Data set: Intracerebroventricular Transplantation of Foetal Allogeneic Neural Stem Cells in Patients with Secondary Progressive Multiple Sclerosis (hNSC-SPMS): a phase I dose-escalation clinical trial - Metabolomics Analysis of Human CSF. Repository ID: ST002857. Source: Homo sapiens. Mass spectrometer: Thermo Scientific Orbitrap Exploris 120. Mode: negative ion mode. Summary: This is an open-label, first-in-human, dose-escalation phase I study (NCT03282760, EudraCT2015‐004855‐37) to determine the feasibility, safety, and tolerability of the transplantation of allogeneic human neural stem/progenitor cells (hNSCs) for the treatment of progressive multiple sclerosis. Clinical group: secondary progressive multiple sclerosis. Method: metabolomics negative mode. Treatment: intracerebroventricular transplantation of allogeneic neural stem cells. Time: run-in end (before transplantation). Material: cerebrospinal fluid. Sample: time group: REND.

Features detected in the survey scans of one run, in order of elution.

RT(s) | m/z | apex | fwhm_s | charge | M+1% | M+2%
125 | 313.0422 | 1.8e5 | 2 | - | - | -
125 | 421.0299 | 1.4e5 | 1 | - | - | -
125 | 381.1954 | 1.3e5 | 2 | - | - | -
125 | 893.1562 | 1.2e5 | 4 | - | - | -
125 | 802.5969 | 1.1e5 | 5 | - | - | -
125 | 135.8948 | 1.0e5 | 8 | - | - | -
125 | 103.0037 | 1.0e5 | 7 | - | - | -
125 | 594.1229 | 8.7e4 | 2 | - | - | -
125 | 427.1822 | 8.3e4 | 3 | - | - | -
125 | 209.1183 | 7.4e4 | 2 | - | - | -
125 | 674.0970 | 7.2e4 | 3 | - | - | -
126 | 554.3464 | 7.4e5 | 2 | 1 | 31 | -
126 | 407.2654 | 4.8e5 | 6 | - | - | -
126 | 120.0316 | 2.9e5 | 28 | - | - | -
126 | 256.2363 | 2.3e5 | 11 | - | - | -
126 | 357.2283 | 2.3e5 | 2 | - | - | -
126 | 324.2183 | 1.6e5 | 2 | - | - | -
126 | 155.1077 | 1.5e5 | 2 | - | - | -
126 | 205.0870 | 1.5e5 | 1 | - | - | -
126 | 357.2466 | 1.5e5 | 4 | - | - | -
126 | 211.1272 | 1.4e5 | 6 | - | - | -
126 | 392.3173 | 1.3e5 | 2 | - | - | -
126 | 854.5917 | 8.3e4 | 5 | - | - | -
126 | 358.1221 | 7.4e4 | 1 | - | - | -
126 | 519.3907 | 9.2e5 | 3 | 1 | 28 | -
126 | 306.2014 | 7.0e5 | 6 | - | - | -
126 | 352.2068 | 6.8e5 | 2 | - | - | -
126 | 411.1696 | 6.6e5 | 6 | - | - | -
126 | 429.1801 | 5.0e5 | 8 | - | - | -
126 | 391.0737 | 4.5e5 | 1 | - | - | -
126 | 367.2154 | 4.1e5 | 6 | - | - | -
126 | 189.0921 | 3.9e5 | 2 | - | - | -
126 | 671.1000 | 3.8e5 | 2 | - | - | -
126 | 403.2886 | 3.8e5 | 5 | - | - | -
126 | 166.0509 | 3.6e5 | 2 | - | - | -
126 | 803.1969 | 3.5e5 | 5 | 1 | 62 | 46
126 | 306.1967 | 3.5e5 | 5 | - | - | -
126 | 534.4094 | 3.4e5 | 4 | - | - | -
126 | 392.3094 | 3.1e5 | 5 | - | - | -
126 | 449.2946 | 2.8e5 | 2 | - | - | -
126 | 540.3308 | 2.6e5 | 2 | - | - | -
126 | 367.2618 | 2.5e5 | 8 | - | - | -
126 | 446.1703 | 2.4e5 | 6 | - | - | -
126 | 177.0921 | 2.0e5 | 3 | - | - | -
126 | 367.2227 | 1.8e5 | 5 | - | - | -
126 | 669.1205 | 1.6e5 | 4 | - | - | -
126 | 509.3619 | 1.6e5 | 2 | - | - | -
126 | 155.0017 | 1.6e5 | 11 | - | - | -
126 | 451.2917 | 1.6e5 | 2 | - | - | -
126 | 366.2682 | 1.5e5 | 6 | - | - | -
126 | 112.9880 | 1.3e5 | 2 | - | - | -
126 | 201.9575 | 1.2e5 | 3 | - | - | -
126 | 405.2677 | 1.2e5 | 8 | - | - | -
126 | 768.5318 | 1.1e5 | 6 | - | - | -
126 | 745.1379 | 1.1e5 | 8 | - | - | -
126 | 449.0433 | 1.1e5 | 2 | - | - | -
126 | 729.1417 | 1.0e5 | 4 | 1 | 69 | -
126 | 356.2441 | 9.5e4 | 2 | - | - | -
126 | 153.8686 | 8.4e4 | 4 | - | - | -
126 | 895.1555 | 7.2e4 | 1 | - | - | -
126 | 378.3013 | 6.7e4 | 2 | - | - | -
126 | 509.2612 | 6.6e4 | 5 | - | - | -
126 | 389.2922 | 9.2e5 | 11 | - | - | -
126 | 335.1173 | 5.0e5 | 1 | - | - | -
126 | 595.1018 | 3.4e5 | 2 | - | - | -
126 | 367.1609 | 2.6e5 | 8 | - | - | -
126 | 596.1018 | 2.4e5 | 1 | - | - | -
126 | 454.2742 | 2.3e5 | 6 | - | - | -
126 | 158.9391 | 2.0e5 | 2 | - | - | -
126 | 343.1709 | 2.0e5 | 7 | - | - | -
126 | 465.3073 | 1.8e5 | 4 | - | - | -
126 | 419.2833 | 1.8e5 | 5 | - | - | -
126 | 370.2598 | 1.8e5 | 1 | - | - | -
126 | 426.1861 | 1.6e5 | 2 | - | - | -
126 | 673.0974 | 1.6e5 | 1 | - | - | -
126 | 917.4790 | 1.1e5 | 1 | - | - | -
127 | 242.0381 | 9.3e5 | 2 | - | - | -
127 | 845.6106 | 1.3e6 | 8 | - | - | -
127 | 127.0013 | 1.1e6 | 3 | - | - | -
127 | 301.0059 | 1.1e6 | 2 | - | - | -
127 | 353.0316 | 9.2e5 | 2 | - | - | -
127 | 830.5917 | 9.2e5 | 3 | - | - | -
127 | 80.9168 | 7.7e5 | 5 | - | - | -
127 | 387.0972 | 7.4e5 | 1 | - | - | -
127 | 206.9967 | 6.7e5 | 2 | - | - | -
127 | 103.0401 | 6.6e5 | 2 | - | - | -
127 | 379.2162 | 1.3e6 | 2 | - | - | -
127 | 545.2642 | 8.1e5 | 2 | - | - | -
127 | 150.0092 | 5.7e5 | 2 | - | - | -
128 | 778.5594 | 8.9e5 | 2 | - | - | -
128 | 126.9647 | 7.8e5 | 29 | - | - | -
128 | 743.1391 | 4.5e5 | 5 | - | - | -
128 | 359.0474 | 1.1e6 | 1 | - | - | -
128 | 167.0202 | 1.0e6 | 1 | - | - | -
128 | 842.5915 | 6.3e5 | 14 | - | - | -
128 | 371.1381 | 5.3e5 | 6 | - | - | -
128 | 375.0419 | 5.2e5 | 2 | - | - | -
128 | 443.1958 | 3.7e5 | 7 | - | - | -
128 | 171.1026 | 2.5e5 | 3 | - | - | -
128 | 263.0597 | 1.3e6 | 1 | - | - | -
128 | 195.1390 | 7.1e5 | 1 | - | - | -
128 | 191.1077 | 3.6e5 | 1 | - | - | -
128 | 169.0659 | 3.4e5 | 1 | - | - | -
128 | 180.9567 | 2.7e5 | 4 | - | - | -
128 | 433.0118 | 2.4e5 | 2 | - | - | -
128 | 353.2062 | 2.0e5 | 1 | - | - | -
128 | 247.8428 | 1.8e5 | 1 | - | - | -
129 | 366.2214 | 1.2e6 | 2 | - | - | -
129 | 505.0274 | 8.7e5 | 1 | - | - | -
129 | 357.1226 | 5.8e5 | 3 | - | - | -
129 | 417.3222 | 4.8e5 | 11 | - | - | -
129 | 335.1172 | 3.3e5 | 2 | - | - | -
129 | 147.9466 | 2.2e5 | 2 | - | - | -
129 | 869.6751 | 2.1e5 | 3 | - | - | -
129 | 229.1808 | 2.1e5 | 1 | - | - | -
129 | 245.8451 | 1.7e5 | 2 | - | - | -
129 | 121.0295 | 1.4e5 | 1 | - | - | -
129 | 182.9550 | 1.3e5 | 1 | - | - | -
129 | 143.1077 | 1.1e5 | 5 | - | - | -
129 | 686.1520 | 7.4e4 | 1 | - | - | -
129 | 819.5950 | 1.0e6 | 4 | - | - | -
129 | 843.5945 | 4.0e5 | 2 | - | - | -
129 | 803.1966 | 3.3e5 | 2 | 1 | 70 | 77
129 | 203.1077 | 3.0e5 | 1 | - | - | -
129 | 831.5951 | 2.9e5 | 3 | 1 | 55 | -
129 | 501.0513 | 2.7e5 | 2 | - | - | -
129 | 779.5631 | 2.5e5 | 2 | - | - | -
129 | 465.0745 | 2.5e5 | 1 | - | - | -
129 | 444.2445 | 2.0e5 | 1 | - | - | -
129 | 405.2677 | 2.0e5 | 5 | - | - | -
129 | 794.5470 | 1.9e5 | 7 | - | - | -
129 | 156.9123 | 1.8e5 | 1 | - | - | -
129 | 828.5764 | 1.6e5 | 3 | - | - | -
129 | 167.8367 | 1.5e5 | 6 | - | - | -
129 | 403.3061 | 1.3e5 | 1 | - | - | -
129 | 374.0443 | 5.3e5 | 2 | - | - | -
129 | 421.0300 | 4.0e5 | 1 | - | - | -
129 | 463.1129 | 1.2e5 | 6 | - | - | -
129 | 806.5880 | 1.2e5 | 2 | - | - | -
130 | 169.1234 | 1.1e6 | 2 | - | - | -
130 | 371.2438 | 1.1e6 | 1 | - | - | -
130 | 461.1161 | 5.9e5 | 29 | - | - | -
130 | 467.2321 | 4.3e5 | 1 | - | - | -
130 | 136.8630 | 3.1e5 | 1 | - | - | -
130 | 311.1172 | 2.6e5 | 4 | - | - | -
130 | 313.2022 | 2.5e5 | 2 | - | - | -
130 | 357.0501 | 2.4e5 | 1 | - | - | -
130 | 503.0485 | 1.8e5 | 2 | - | - | -
130 | 169.8337 | 1.7e5 | 2 | - | - | -
130 | 78.9189 | 5.8e5 | 6 | - | - | -
130 | 409.1903 | 3.8e5 | 1 | - | - | -
130 | 411.0012 | 3.5e5 | 2 | - | - | -
130 | 225.7960 | 3.0e5 | 3 | - | - | -
130 | 120.0316 | 2.9e5 | 9 | - | - | -
130 | 418.3256 | 1.4e5 | 6 | - | - | -
130 | 303.0744 | 1.3e6 | 1 | - | - | -
130 | 275.0363 | 1.1e6 | 1 | - | - | -
130 | 168.0196 | 4.6e5 | 1 | - | - | -
130 | 366.1678 | 4.5e5 | 6 | - | - | -
130 | 367.1609 | 3.5e5 | 6 | - | - | -
130 | 195.0151 | 3.0e5 | 1 | - | - | -
130 | 495.2996 | 3.0e5 | 1 | - | - | -
130 | 521.1371 | 2.9e5 | 5 | - | - | -
130 | 457.2092 | 2.3e5 | 2 | - | - | -
130 | 207.1390 | 7.7e5 | 1 | - | - | -
130 | 101.0244 | 2.7e5 | 4 | - | - | -
130 | 446.2418 | 1.1e5 | 2 | - | - | -
130 | 474.3880 | 9.4e4 | 2 | - | - | -
130 | 71.0139 | 8.8e4 | 3 | - | - | -
131 | 239.1292 | 8.1e5 | 1 | - | - | -
131 | 135.8948 | 3.2e5 | 7 | - | - | -
131 | 426.3590 | 2.1e5 | 4 | - | - | -
131 | 820.5628 | 1.6e5 | 7 | - | - | -
131 | 580.3616 | 1.5e5 | 4 | - | - | -
131 | 527.2533 | 1.3e5 | 2 | - | - | -
131 | 671.0997 | 1.2e6 | 6 | 1 | 63 | 39
131 | 419.1514 | 1.1e6 | 9 | - | - | -
131 | 463.3282 | 9.6e5 | 1 | - | - | -
131 | 136.8917 | 8.2e5 | 7 | - | - | -
131 | 253.0753 | 7.6e5 | 1 | - | - | -
131 | 429.1801 | 6.1e5 | 4 | - | - | -
131 | 383.1746 | 5.7e5 | 6 | - | - | -
131 | 421.1483 | 4.0e5 | 9 | - | - | -
131 | 225.1109 | 2.2e5 | 1 | - | - | -
131 | 745.1380 | 1.9e5 | 4 | - | - | -
131 | 149.0608 | 1.7e5 | 6 | - | - | -
131 | 147.9465 | 1.7e5 | 5 | - | - | -
131 | 611.3835 | 1.4e5 | 5 | - | - | -
131 | 118.0159 | 1.0e5 | 6 | - | - | -
131 | 149.0096 | 1.3e6 | 2 | - | - | -
131 | 375.0598 | 8.7e5 | 1 | - | - | -
131 | 470.2610 | 8.0e5 | 1 | - | - | -
131 | 452.0721 | 7.0e5 | 1 | - | - | -
131 | 446.1703 | 6.2e5 | 2 | - | - | -
131 | 533.3519 | 3.3e5 | 5 | - | - | -
131 | 451.2914 | 3.0e5 | 4 | - | - | -
131 | 316.0572 | 3.0e5 | 2 | - | - | -
131 | 239.1261 | 2.9e5 | 1 | - | - | -
131 | 169.0170 | 2.8e5 | 2 | - | - | -
131 | 317.0546 | 2.1e5 | 1 | - | - | -
